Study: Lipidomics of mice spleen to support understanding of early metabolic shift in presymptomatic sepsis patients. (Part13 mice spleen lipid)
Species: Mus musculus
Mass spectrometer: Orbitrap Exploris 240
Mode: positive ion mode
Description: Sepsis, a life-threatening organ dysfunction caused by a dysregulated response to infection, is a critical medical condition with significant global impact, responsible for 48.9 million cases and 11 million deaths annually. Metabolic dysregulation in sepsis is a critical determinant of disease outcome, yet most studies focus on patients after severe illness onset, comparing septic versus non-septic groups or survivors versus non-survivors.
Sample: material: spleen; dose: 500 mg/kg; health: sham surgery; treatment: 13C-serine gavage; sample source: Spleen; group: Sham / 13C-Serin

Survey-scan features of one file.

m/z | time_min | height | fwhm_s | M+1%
202.078 | 6.57 | 4.0e6 | 8 | 14
728.230 | 6.58 | 4.8e6 | 5 | 72
764.521 | 6.60 | 5.5e6 | 11 | 47
759.588 | 6.61 | 8.8e6 | 5 | 48
832.585 | 6.61 | 6.3e6 | 14 | 55
570.547 | 6.61 | 3.8e6 | 5 | 39
756.554 | 6.62 | 9.6e6 | 7 | 47
882.601 | 6.62 | 4.0e6 | 6 | 58
369.352 | 6.62 | 3.8e6 | 11 | 30
912.197 | 6.62 | 3.5e6 | 22 | 86
744.554 | 6.65 | 9.8e6 | 6 | 46
766.575 | 6.69 | 5.2e6 | 6 | 49
703.575 | 6.72 | 2.3e8 | 5 | 45
725.557 | 6.73 | 6.7e6 | 6 | 50
806.569 | 6.82 | 6.0e7 | 9 | 50
706.538 | 6.90 | 2.4e7 | 8 | 43
738.647 | 7.01 | 7.0e6 | 9 | 45
832.585 | 7.05 | 9.3e6 | 9 | 53
836.544 | 7.06 | 9.8e6 | 9 | 54
792.590 | 7.10 | 5.9e6 | 9 | 50
858.601 | 7.12 | 5.0e6 | 8 | 55
744.260 | 7.17 | 2.3e8 | 6 | 68
772.292 | 7.17 | 9.2e6 | 7 | 70
734.560 | 7.18 | 5.6e6 | 18 | -
760.201 | 7.22 | 4.2e6 | 7 | 64
536.165 | 7.23 | 1.5e7 | 7 | 49
732.554 | 7.28 | 5.0e7 | 18 | 44
904.591 | 7.28 | 3.4e7 | 7 | 53
887.564 | 7.28 | 7.4e6 | 7 | 55
627.535 | 7.28 | 4.8e6 | 7 | 47
820.525 | 7.33 | 6.7e6 | 9 | -
782.569 | 7.34 | 7.0e8 | 8 | 49
202.078 | 7.34 | 5.5e6 | 9 | 13
764.523 | 7.35 | 3.0e7 | 7 | 49
804.551 | 7.35 | 2.6e7 | 9 | 51
748.527 | 7.41 | 4.0e6 | 9 | 49
760.201 | 7.51 | 4.5e7 | 7 | 71
908.293 | 7.52 | 8.9e6 | 8 | 78
894.278 | 7.52 | 6.8e6 | 7 | 88
816.263 | 7.52 | 5.2e6 | 7 | 69
873.160 | 7.52 | 3.8e6 | 7 | 70
880.262 | 7.53 | 1.5e7 | 7 | 77
705.591 | 7.53 | 6.9e6 | 8 | 48
857.185 | 7.53 | 3.5e6 | 8 | 84
852.230 | 7.54 | 4.9e7 | 7 | 79
817.194 | 7.54 | 6.3e6 | 7 | 74
836.199 | 7.55 | 5.4e6 | 7 | 82
686.219 | 7.55 | 3.6e6 | 9 | 64
808.585 | 7.57 | 1.4e8 | 8 | 53
790.538 | 7.57 | 1.7e7 | 8 | 49
830.567 | 7.57 | 4.7e6 | 8 | 50
812.544 | 7.58 | 2.1e7 | 8 | 53
758.569 | 7.62 | 4.3e8 | 9 | 47
780.551 | 7.63 | 1.5e7 | 9 | 51
796.525 | 7.63 | 4.2e6 | 8 | 52
790.576 | 7.64 | 3.8e6 | 9 | 56
806.263 | 7.65 | 9.0e6 | 8 | -
776.232 | 7.66 | 5.6e7 | 8 | 73
741.195 | 7.66 | 3.3e7 | 8 | 76
669.155 | 7.66 | 6.6e6 | 9 | 61
804.264 | 7.69 | 1.4e7 | 8 | 74
818.279 | 7.69 | 5.9e6 | 8 | 79
797.162 | 7.69 | 4.2e6 | 7 | 67
807.262 | 7.69 | 4.1e6 | 8 | 49
781.187 | 7.69 | 3.7e6 | 7 | 67
728.266 | 7.83 | 4.5e6 | 7 | 72
700.234 | 7.84 | 7.7e7 | 7 | 66
788.544 | 7.86 | 4.0e6 | 9 | 52
852.230 | 7.88 | 3.6e6 | 7 | 80
784.585 | 7.89 | 7.9e7 | 8 | 49
740.522 | 7.89 | 2.6e7 | 8 | 49
834.601 | 7.89 | 1.6e7 | 8 | 53
806.567 | 7.89 | 3.6e6 | 7 | 48
720.554 | 7.95 | 1.2e7 | 10 | 44
924.174 | 8.02 | 4.3e6 | 8 | -
792.592 | 8.03 | 6.0e6 | 10 | 58
889.232 | 8.03 | 5.7e6 | 8 | 84
945.199 | 8.04 | 8.5e6 | 8 | 81
925.174 | 8.04 | 5.8e6 | 8 | 90
815.214 | 8.04 | 4.4e6 | 9 | 83
924.270 | 8.06 | 1.1e9 | 8 | 87
980.333 | 8.06 | 4.4e7 | 8 | 86
299.062 | 8.06 | 3.9e6 | 9 | 23
952.301 | 8.07 | 4.1e7 | 10 | 87
202.078 | 8.07 | 1.3e7 | 10 | 18
355.070 | 8.07 | 5.7e6 | 8 | 29
891.232 | 8.08 | 4.5e6 | 8 | 62
850.251 | 8.09 | 1.6e7 | 9 | 72
966.317 | 8.09 | 1.2e7 | 10 | 88
924.367 | 8.09 | 6.7e6 | 8 | 68
743.174 | 8.09 | 6.4e6 | 9 | 74
969.319 | 8.09 | 5.2e6 | 10 | -
359.029 | 8.09 | 4.6e6 | 8 | -
766.538 | 8.13 | 2.0e7 | 9 | 50
857.185 | 8.17 | 6.8e6 | 8 | 74
753.613 | 8.19 | 7.7e7 | 9 | 44
880.262 | 8.19 | 1.9e7 | 8 | 87
908.293 | 8.19 | 1.7e7 | 10 | 85
873.160 | 8.19 | 5.7e6 | 8 | 78
752.607 | 8.19 | 5.1e6 | 8 | -
852.230 | 8.20 | 3.8e7 | 8 | 77
818.606 | 8.20 | 1.2e7 | 9 | 49
894.278 | 8.20 | 7.9e6 | 9 | 82
817.192 | 8.20 | 5.0e6 | 8 | -
818.194 | 8.20 | 4.4e6 | 7 | 70
810.600 | 8.21 | 9.6e6 | 10 | 48
716.523 | 8.21 | 6.1e6 | 9 | -
784.585 | 8.24 | 2.6e7 | 12 | -
746.570 | 8.24 | 4.6e6 | 11 | -
766.575 | 8.27 | 1.5e7 | 9 | 49
776.232 | 8.28 | 7.5e6 | 9 | 72
748.528 | 8.32 | 2.9e7 | 9 | 49
700.235 | 8.37 | 3.6e6 | 8 | 61
796.585 | 8.47 | 4.5e6 | 10 | 49
742.538 | 8.50 | 3.7e6 | 10 | 48
774.543 | 8.55 | 5.2e6 | 13 | 51
768.590 | 8.68 | 2.8e7 | 11 | 48
954.154 | 8.69 | 4.7e6 | 9 | 89
794.606 | 8.87 | 4.9e7 | 13 | 52
1104.171 | 8.96 | 5.6e6 | 12 | 99
724.528 | 9.00 | 5.2e7 | 10 | 46
810.601 | 9.01 | 3.2e7 | 11 | 51
731.606 | 9.04 | 1.3e7 | 11 | 48
891.212 | 9.07 | 3.5e6 | 8 | 87
744.590 | 9.08 | 1.6e7 | 13 | 47
928.249 | 9.08 | 3.8e6 | 9 | 53
834.601 | 9.09 | 2.9e7 | 10 | 52
1045.204 | 9.13 | 3.6e6 | 14 | -
772.526 | 9.15 | 7.7e6 | 10 | 46
734.569 | 9.16 | 6.6e8 | 9 | 44
756.551 | 9.16 | 3.2e7 | 9 | 45
750.543 | 9.16 | 2.0e7 | 12 | 51
202.078 | 9.16 | 4.3e6 | 10 | -
1468.132 | 9.17 | 6.0e6 | 7 | 99
840.575 | 9.22 | 5.1e6 | 10 | 56
770.605 | 9.24 | 9.8e6 | 11 | 50
782.567 | 9.47 | 1.3e7 | 11 | 52
760.585 | 9.48 | 2.8e8 | 13 | 48
202.078 | 9.51 | 4.0e6 | 10 | 11
846.311 | 9.53 | 6.0e6 | 10 | 81
818.279 | 9.55 | 1.6e8 | 8 | 76
926.251 | 9.56 | 6.4e6 | 11 | -
927.250 | 9.56 | 6.1e6 | 10 | 83
610.184 | 9.57 | 2.5e7 | 9 | 56
560.501 | 9.70 | 5.6e6 | 9 | 39
768.554 | 9.70 | 4.7e6 | 10 | 50
538.519 | 9.71 | 9.9e6 | 9 | 38
520.509 | 9.71 | 6.4e6 | 9 | 40
790.560 | 9.72 | 3.6e6 | 12 | 53
832.583 | 9.76 | 1.0e7 | 8 | 54
810.601 | 9.77 | 2.3e8 | 10 | 51
792.554 | 9.77 | 2.7e7 | 9 | 52
924.271 | 9.77 | 3.6e6 | 10 | -
786.601 | 9.81 | 5.3e7 | 12 | 50
925.216 | 9.84 | 5.8e6 | 10 | 48
894.187 | 9.85 | 7.1e7 | 8 | 86
834.220 | 9.85 | 2.1e7 | 9 | 80
915.116 | 9.85 | 4.2e6 | 9 | 84
936.234 | 9.86 | 6.6e6 | 9 | 82
950.249 | 9.86 | 5.0e6 | 9 | 80
836.617 | 9.87 | 1.3e7 | 11 | 53
922.218 | 9.89 | 1.3e7 | 10 | 83
984.237 | 10.17 | 1.6e7 | 9 | 92
786.601 | 10.18 | 7.0e7 | 11 | 50
1012.268 | 10.19 | 7.3e6 | 9 | 97
812.616 | 10.22 | 5.6e6 | 20 | 52
718.538 | 10.22 | 3.7e6 | 14 | 44
1044.204 | 10.31 | 1.3e7 | 10 | 96
774.253 | 10.42 | 4.5e7 | 9 | 74
855.149 | 10.43 | 4.2e6 | 10 | -
856.150 | 10.43 | 3.7e6 | 9 | -
862.251 | 10.44 | 1.1e7 | 10 | 81
877.267 | 10.44 | 4.0e6 | 9 | 69
834.220 | 10.45 | 1.2e8 | 10 | 81
817.193 | 10.45 | 9.9e6 | 10 | 72
876.267 | 10.45 | 4.3e6 | 8 | -
1026.320 | 10.50 | 3.1e7 | 12 | -
202.078 | 10.50 | 1.3e7 | 12 | 13
1031.318 | 10.50 | 4.6e6 | 12 | -
718.575 | 10.51 | 4.0e6 | 12 | -
998.289 | 10.52 | 6.8e8 | 11 | 93
1054.352 | 10.52 | 2.2e7 | 10 | 95
770.560 | 10.52 | 1.2e7 | 10 | -
1020.219 | 10.52 | 4.2e6 | 11 | -
999.427 | 10.52 | 4.1e6 | 12 | 99
790.536 | 10.52 | 4.0e6 | 12 | 47
359.028 | 10.52 | 3.6e6 | 11 | 29
1040.334 | 10.53 | 7.7e6 | 12 | 97
1021.217 | 10.53 | 4.3e6 | 11 | 65
1027.321 | 10.54 | 3.1e7 | 12 | 89
768.554 | 10.55 | 7.5e7 | 10 | 49
998.398 | 10.55 | 4.2e6 | 10 | 79
355.070 | 10.55 | 3.8e6 | 8 | 31
736.543 | 10.56 | 2.1e8 | 10 | 52
764.574 | 10.56 | 1.0e7 | 10 | 51
750.559 | 10.56 | 7.0e6 | 10 | 47
1019.217 | 10.56 | 5.0e6 | 10 | -
998.425 | 10.56 | 4.9e6 | 11 | -
663.454 | 10.57 | 6.5e7 | 9 | 44
1398.989 | 10.57 | 1.2e7 | 8 | 92
